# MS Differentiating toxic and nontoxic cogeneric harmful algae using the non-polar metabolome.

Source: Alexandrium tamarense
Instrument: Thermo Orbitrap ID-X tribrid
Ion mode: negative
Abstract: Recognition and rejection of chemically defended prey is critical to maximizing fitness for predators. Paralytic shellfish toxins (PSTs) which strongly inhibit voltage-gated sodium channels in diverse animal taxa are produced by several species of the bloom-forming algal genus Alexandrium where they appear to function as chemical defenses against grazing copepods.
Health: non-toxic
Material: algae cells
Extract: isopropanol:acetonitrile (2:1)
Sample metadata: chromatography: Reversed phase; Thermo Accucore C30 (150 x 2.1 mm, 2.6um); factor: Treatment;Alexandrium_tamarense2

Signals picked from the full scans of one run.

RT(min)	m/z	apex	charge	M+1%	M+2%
0.84	537.248	1.4e5	-	-	-
0.85	271.119	4.4e5	-	-	-
0.85	467.154	3.8e5	-	-	-
0.85	447.180	3.5e5	-	-	-
0.85	483.186	3.4e5	-	-	-
0.85	433.089	3.2e5	-	-	-
0.85	311.150	3.1e5	-	-	-
0.85	523.233	2.7e5	-	-	-
0.85	521.217	2.6e5	-	-	-
0.85	529.229	2.4e5	-	-	-
0.85	509.165	2.4e5	-	-	-
0.85	681.372	2.2e5	-	-	-
0.85	463.099	2.2e5	-	-	-
0.85	497.202	1.7e5	-	-	-
0.85	521.253	1.7e5	-	-	-
0.85	351.145	1.6e5	-	-	-
0.85	597.216	1.6e5	-	-	-
0.85	499.219	1.5e5	-	-	-
0.85	436.183	1.5e5	-	-	-
0.86	543.207	5.3e5	-	-	-
0.86	413.143	5.2e5	-	-	-
0.86	455.154	4.9e5	-	-	-
0.86	359.171	4.8e5	-	-	-
0.86	257.104	4.5e5	-	-	-
0.86	469.170	3.8e5	-	-	-
0.86	427.198	3.6e5	-	-	-
0.86	209.085	3.4e5	-	-	-
0.86	173.030	3.4e5	-	-	-
0.86	471.224	3.2e5	-	-	-
0.86	297.171	3.1e5	-	-	-
0.86	437.195	3.0e5	-	-	-
0.86	599.232	2.7e5	-	-	-
0.86	421.200	2.7e5	-	-	-
0.86	339.145	2.7e5	-	-	-
0.86	491.206	2.6e5	-	-	-
0.86	269.140	2.3e5	-	-	-
0.86	387.127	2.1e5	-	-	-
0.86	449.120	2.0e5	-	-	-
0.86	513.235	1.9e5	-	-	-
0.86	381.155	1.8e5	-	-	-
0.86	481.222	1.8e5	-	-	-
0.86	559.200	1.6e5	-	-	-
0.86	691.401	1.6e5	-	-	-
0.86	389.173	1.4e5	-	-	-
0.86	317.197	1.3e5	-	-	-
0.87	405.169	4.7e5	-	-	-
0.87	313.129	3.4e5	-	-	-
0.87	507.238	3.3e5	-	-	-
0.87	239.761	3.0e5	-	-	-
0.87	493.222	2.7e5	-	-	-
0.87	461.203	1.9e5	-	-	-
0.87	445.164	1.9e5	-	-	-
0.87	267.124	1.8e5	-	-	-
0.87	489.190	1.8e5	-	-	-
0.87	577.242	1.8e5	-	-	-
0.87	533.217	1.7e5	-	-	-
0.87	199.098	1.7e5	-	-	-
0.87	459.188	1.6e5	-	-	-
0.87	407.166	1.4e5	-	-	-
0.87	409.187	1.3e5	-	-	-
0.88	723.503	6.1e5	1	37	-
0.88	689.404	5.7e5	-	-	-
0.88	459.224	5.5e5	-	-	-
0.88	449.195	5.5e5	-	-	-
0.88	313.166	5.0e5	-	-	-
0.88	343.139	4.9e5	-	-	-
0.88	345.155	4.9e5	-	-	-
0.88	327.145	4.1e5	-	-	-
0.88	155.865	3.6e5	-	-	-
0.88	243.756	3.3e5	-	-	-
0.88	303.109	3.0e5	-	-	-
0.88	559.275	3.0e5	-	-	-
0.88	541.228	2.8e5	-	-	-
0.88	419.184	2.8e5	-	-	-
0.88	389.182	2.8e5	-	-	-
0.88	557.296	2.6e5	-	-	-
0.88	505.186	2.6e5	-	-	-
0.88	585.253	2.6e5	-	-	-
0.88	289.130	2.6e5	-	-	-
0.88	229.108	2.5e5	-	-	-
0.88	535.233	2.5e5	-	-	-
0.88	533.261	2.5e5	-	-	-
0.88	531.282	2.5e5	-	-	-
0.88	483.224	2.4e5	-	-	-
0.88	551.228	2.2e5	-	-	-
0.88	431.148	2.1e5	-	-	-
0.88	615.302	2.1e5	-	-	-
0.88	475.211	2.1e5	-	-	-
0.88	419.073	2.0e5	-	-	-
0.88	203.799	2.0e5	-	-	-
0.88	265.109	2.0e5	-	-	-
0.88	187.098	1.9e5	-	-	-
0.88	503.206	1.9e5	-	-	-
0.88	321.147	1.8e5	-	-	-
0.88	241.758	1.7e5	-	-	-
0.88	269.104	1.7e5	-	-	-
0.88	395.171	1.6e5	-	-	-
0.88	539.213	1.6e5	-	-	-
0.88	227.093	1.6e5	-	-	-
0.88	439.174	1.5e5	-	-	-
0.88	459.180	1.4e5	-	-	-
0.88	405.213	1.3e5	-	-	-
0.89	397.112	7.4e5	-	-	-
0.89	429.213	5.8e5	-	-	-
0.89	403.197	5.6e5	-	-	-
0.89	371.171	5.2e5	-	-	-
0.89	385.187	5.2e5	-	-	-
0.89	387.202	5.1e5	-	-	-
0.89	443.229	4.9e5	-	-	-
0.89	153.868	4.9e5	-	-	-
0.89	415.197	4.7e5	-	-	-
0.89	329.160	4.6e5	-	-	-
0.89	431.193	4.4e5	-	-	-
0.89	331.176	4.4e5	-	-	-
0.89	653.427	4.4e5	-	-	-
0.89	445.208	4.3e5	-	-	-
0.89	517.267	4.2e5	-	-	-
0.89	413.182	3.9e5	-	-	-
0.89	461.240	3.7e5	-	-	-
0.89	661.338	3.6e5	-	-	-
0.89	397.187	3.6e5	-	-	-
0.89	201.113	3.6e5	-	-	-
0.89	243.124	3.5e5	-	-	-
0.89	515.251	3.4e5	-	-	-
0.89	417.213	3.3e5	-	-	-
0.89	173.435	3.1e5	-	-	-
0.89	525.197	3.1e5	-	-	-
0.89	435.216	3.1e5	-	-	-
0.89	489.235	3.0e5	-	-	-
0.89	443.193	3.0e5	-	-	-
0.89	355.140	3.0e5	-	-	-
0.89	433.200	2.9e5	-	-	-
0.89	255.124	2.9e5	-	-	-
0.89	481.185	2.8e5	-	-	-
0.89	529.267	2.8e5	-	-	-
0.89	215.093	2.8e5	-	-	-
0.89	367.176	2.8e5	-	-	-
0.89	423.161	2.7e5	-	-	-
0.89	375.166	2.7e5	-	-	-
0.89	461.195	2.6e5	-	-	-
0.89	447.224	2.5e5	-	-	-
0.89	477.227	2.5e5	-	-	-
0.89	565.242	2.3e5	-	-	-
0.89	455.192	2.3e5	-	-	-
0.89	491.242	2.3e5	-	-	-
0.89	587.270	2.3e5	-	-	-
0.89	347.171	2.2e5	-	-	-
0.89	323.150	2.0e5	-	-	-
0.89	359.150	2.0e5	-	-	-
0.89	391.189	2.0e5	-	-	-
0.89	467.187	2.0e5	-	-	-
0.89	475.256	2.0e5	-	-	-
0.89	569.296	1.9e5	-	-	-
0.89	385.150	1.9e5	-	-	-
0.89	589.286	1.9e5	-	-	-
0.89	517.230	1.8e5	-	-	-
0.89	464.119	1.8e5	-	-	-
0.89	499.219	1.8e5	-	-	-
0.89	281.140	1.8e5	-	-	-
0.89	451.192	1.7e5	-	-	-
0.89	725.354	1.6e5	-	-	-
0.89	431.171	1.6e5	-	-	-
0.89	337.129	1.5e5	-	-	-
0.89	539.251	1.3e5	-	-	-
0.90	357.192	6.7e5	1	24	-
0.90	242.177	6.4e5	-	-	-
0.90	373.187	5.6e5	-	-	-
0.90	285.171	5.3e5	-	-	-
0.90	401.218	5.2e5	-	-	-
0.90	399.202	4.9e5	-	-	-
0.90	299.150	4.8e5	-	-	-
0.90	343.176	4.5e5	-	-	-
0.90	399.166	4.0e5	-	-	-
0.90	353.160	3.6e5	-	-	-
0.90	1009.705	3.6e5	-	-	-
0.90	503.251	3.3e5	-	-	-
0.90	505.222	2.9e5	-	-	-
0.90	271.156	2.9e5	-	-	-
0.90	419.192	2.8e5	-	-	-
0.90	241.108	2.6e5	-	-	-
0.90	381.192	2.4e5	-	-	-
0.90	557.260	2.4e5	-	-	-
0.90	541.267	2.4e5	-	-	-
0.90	301.166	2.4e5	-	-	-
0.90	287.150	2.4e5	-	-	-
0.90	431.184	2.4e5	-	-	-
0.90	467.229	2.3e5	-	-	-
0.90	359.207	2.3e5	-	-	-
0.90	519.238	2.3e5	-	-	-
0.90	195.103	2.2e5	-	-	-
0.90	433.208	2.2e5	-	-	-
0.90	227.129	2.2e5	-	-	-
0.90	545.262	2.2e5	-	-	-
0.90	527.251	2.1e5	-	-	-
0.90	259.156	2.1e5	-	-	-
0.90	273.171	2.1e5	-	-	-
0.90	643.398	2.0e5	-	-	-
0.90	489.271	2.0e5	-	-	-
0.90	311.114	1.9e5	-	-	-
0.90	585.291	1.8e5	-	-	-
0.90	632.365	1.6e5	-	-	-
0.90	351.158	1.6e5	-	-	-
0.90	365.160	1.5e5	-	-	-
0.90	379.189	1.5e5	-	-	-
0.90	509.253	1.5e5	-	-	-
0.90	631.297	1.4e5	-	-	-
0.91	283.155	3.8e5	-	-	-
0.91	473.240	3.8e5	-	-	-
0.91	241.145	3.8e5	-	-	-
0.91	309.135	3.7e5	-	-	-
0.91	487.256	3.6e5	-	-	-
0.91	475.219	3.5e5	-	-	-
0.91	373.150	3.4e5	-	-	-
0.91	257.140	3.4e5	-	-	-
0.91	273.135	3.3e5	-	-	-
0.91	369.192	3.3e5	-	-	-
0.91	341.160	3.2e5	-	-	-
0.91	463.211	3.2e5	-	-	-
0.91	425.218	3.1e5	-	-	-
0.91	485.240	3.1e5	-	-	-
0.91	325.166	2.6e5	-	-	-
0.91	223.098	2.6e5	-	-	-
0.91	323.186	2.4e5	-	-	-
0.91	473.203	2.3e5	-	-	-
0.91	545.298	2.1e5	-	-	-
0.91	447.216	2.1e5	-	-	-
0.91	415.161	2.1e5	-	-	-
0.91	531.246	2.1e5	-	-	-
0.91	601.286	1.9e5	-	-	-
0.91	345.191	1.9e5	-	-	-
0.91	543.245	1.9e5	-	-	-
0.91	549.249	1.7e5	-	-	-
0.91	563.262	1.6e5	-	-	-
0.92	413.218	4.8e5	-	-	-
0.92	427.234	4.7e5	-	-	-
0.92	371.207	4.4e5	-	-	-
0.92	355.176	3.8e5	-	-	-
0.92	445.245	3.6e5	-	-	-
0.92	174.956	3.4e5	-	-	-
0.92	441.213	3.0e5	-	-	-
0.92	483.261	2.9e5	-	-	-
0.92	469.245	2.9e5	-	-	-
0.92	579.257	2.8e5	-	-	-
0.92	487.219	2.5e5	-	-	-
0.92	495.261	2.3e5	-	-	-
0.92	555.280	2.2e5	-	-	-
0.92	547.233	2.1e5	-	-	-
0.92	599.307	2.0e5	-	-	-
0.92	239.129	2.0e5	-	-	-
0.92	453.213	2.0e5	-	-	-
0.92	1101.708	1.7e5	-	-	-
0.92	489.227	1.6e5	-	-	-
0.92	627.302	1.6e5	-	-	-
0.92	419.221	1.4e5	-	-	-
0.92	403.234	1.4e5	-	-	-
0.92	385.223	4.6e5	-	-	-
0.92	215.129	3.6e5	-	-	-
0.92	327.181	3.4e5	-	-	-
0.92	315.181	3.3e5	-	-	-
0.92	455.229	3.3e5	-	-	-
0.92	431.229	3.2e5	-	-	-
0.92	499.256	3.2e5	-	-	-
0.92	339.181	2.7e5	-	-	-
0.92	501.235	2.6e5	-	-	-
0.92	511.292	2.2e5	-	-	-
0.92	425.182	2.2e5	-	-	-
0.92	497.240	1.9e5	-	-	-
0.92	337.166	1.9e5	-	-	-
0.92	385.169	1.8e5	-	-	-
0.92	287.187	1.8e5	-	-	-
0.92	662.341	1.7e5	-	-	-
0.92	391.180	1.5e5	-	-	-
0.92	606.264	1.5e5	-	-	-
0.92	561.291	1.5e5	-	-	-
0.92	503.287	1.4e5	-	-	-
0.92	603.302	1.2e5	-	-	-
0.93	350.126	6.7e5	-	-	-
0.93	229.145	5.0e5	-	-	-
0.93	471.261	4.3e5	1	25	-
0.93	255.161	4.1e5	-	-	-
0.93	501.271	3.4e5	-	-	-
0.93	543.282	3.1e5	-	-	-
0.93	385.166	3.0e5	-	-	-
0.93	367.212	2.9e5	-	-	-
0.93	487.292	2.7e5	-	-	-
0.93	411.203	2.7e5	-	-	-
0.93	459.260	2.6e5	-	-	-
0.93	511.256	2.4e5	-	-	-
0.93	473.276	2.1e5	-	-	-
0.93	629.317	1.9e5	-	-	-
0.93	389.218	1.8e5	-	-	-
0.93	583.312	1.8e5	-	-	-
0.93	253.145	1.7e5	-	-	-
0.93	557.332	1.5e5	-	-	-
0.94	311.187	5.6e5	1	20	-
0.94	449.150	4.7e5	-	-	-
0.94	415.234	4.1e5	-	-	-
0.94	221.082	3.6e5	-	-	-
0.94	707.344	3.2e5	1	53	-
0.94	573.291	2.8e5	-	-	-
0.94	527.287	2.7e5	-	-	-
0.94	329.197	2.7e5	-	-	-
0.94	423.185	2.6e5	-	-	-
0.94	513.235	2.0e5	-	-	-
0.94	395.208	1.8e5	-	-	-
0.94	587.307	1.7e5	-	-	-
0.94	437.219	1.6e5	-	-	-
0.94	435.205	1.4e5	-	-	-
0.94	319.155	1.3e5	-	-	-
0.94	383.153	1.3e5	-	-	-
0.95	387.185	5.9e5	1	32	-
0.95	341.197	5.8e5	1	21	-
0.95	397.223	4.1e5	1	26	-
0.95	525.272	2.3e5	-	-	-
0.95	571.312	1.9e5	-	-	-
0.95	249.153	1.8e5	-	-	-
0.95	559.312	1.8e5	-	-	-
0.95	356.216	1.6e5	-	-	-
0.95	643.333	1.5e5	-	-	-
0.95	314.206	1.4e5	-	-	-
0.96	325.202	7.6e5	1	24	-
0.96	269.122	4.0e5	-	-	-
0.96	383.207	3.4e5	-	-	-
0.96	485.276	3.3e5	-	-	-
0.96	497.276	2.4e5	-	-	-
0.96	497.222	1.4e5	-	-	-
0.96	523.256	1.3e5	-	-	-
0.97	339.217	7.3e5	-	-	-
0.97	343.212	4.2e5	1	19	-
0.97	441.250	4.0e5	-	-	-
0.97	453.250	2.8e5	-	-	-
0.97	353.197	2.7e5	-	-	-
0.97	571.275	2.5e5	-	-	-
0.97	585.328	1.8e5	-	-	-
0.97	435.243	1.6e5	-	-	-
0.97	437.255	1.5e5	-	-	-
0.97	914.531	1.4e5	-	-	-
0.97	470.285	1.2e5	-	-	-
0.98	694.462	7.4e5	1	21	-
0.98	399.239	6.5e5	1	24	-
0.98	457.245	4.2e5	-	-	-
0.98	429.250	3.9e5	1	36	-
0.98	1093.763	3.6e5	1	58	23
0.98	513.272	2.7e5	-	-	-
0.98	401.255	2.7e5	-	-	-
0.98	395.244	2.4e5	-	-	-
0.98	543.319	1.9e5	-	-	-
0.98	417.249	1.6e5	-	-	-
0.98	689.177	1.6e5	-	-	-
0.98	419.130	1.5e5	-	-	-
0.98	465.250	1.5e5	-	-	-
0.98	337.202	1.5e5	-	-	-
0.98	627.338	1.5e5	-	-	-
0.98	567.280	1.4e5	-	-	-
0.98	597.291	1.3e5	-	-	-
0.99	313.202	6.7e5	-	-	-
0.99	589.334	4.6e5	1	32	-
0.99	281.176	3.6e5	-	-	-
0.99	263.129	3.0e5	-	-	-
0.99	439.234	2.6e5	-	-	-
0.99	235.134	2.0e5	-	-	-
0.99	481.245	2.0e5	-	-	-
0.99	643.294	1.8e5	-	-	-
0.99	387.239	1.7e5	-	-	-
0.99	160.976	1.6e5	-	-	-
0.99	723.400	1.3e5	-	-	-
0.99	573.327	1.3e5	-	-	-
0.99	444.269	1.3e5	-	-	-
0.99	672.269	1.3e5	-	-	-
0.99	615.338	1.3e5	-	-	-
0.99	370.231	1.3e5	-	-	-
0.99	641.317	1.2e5	-	-	-
1.00	359.126	7.1e5	1	24	37
1.00	243.161	6.3e5	1	15	-
1.00	269.176	5.8e5	-	-	-
1.00	213.056	2.8e5	-	-	-
1.00	515.287	2.3e5	-	-	-
1.00	525.308	1.8e5	-	-	-
1.00	539.287	1.6e5	-	-	-
1.00	515.324	1.5e5	-	-	-
1.00	423.239	1.4e5	-	-	-
1.00	571.348	1.4e5	-	-	-
1.00	613.322	1.4e5	-	-	-
1.00	684.326	1.3e5	-	-	-
1.01	355.212	6.0e5	-	-	-
1.02	357.228	5.9e5	1	23	-
1.02	455.266	4.4e5	-	-	-
1.02	381.228	2.9e5	-	-	-
1.02	1101.708	2.1e5	1	55	-
1.02	409.223	1.9e5	-	-	-
1.02	340.221	1.7e5	-	-	-
1.02	213.150	1.5e5	-	-	-
1.02	1127.724	1.3e5	1	79	-
1.02	723.409	1.2e5	-	-	-
1.02	486.280	1.2e5	-	-	-
1.02	567.317	1.2e5	-	-	-
1.03	411.239	3.8e5	-	-	-
1.03	469.281	3.3e5	-	-	-
1.03	363.194	2.0e5	-	-	-
1.03	467.266	2.0e5	-	-	-
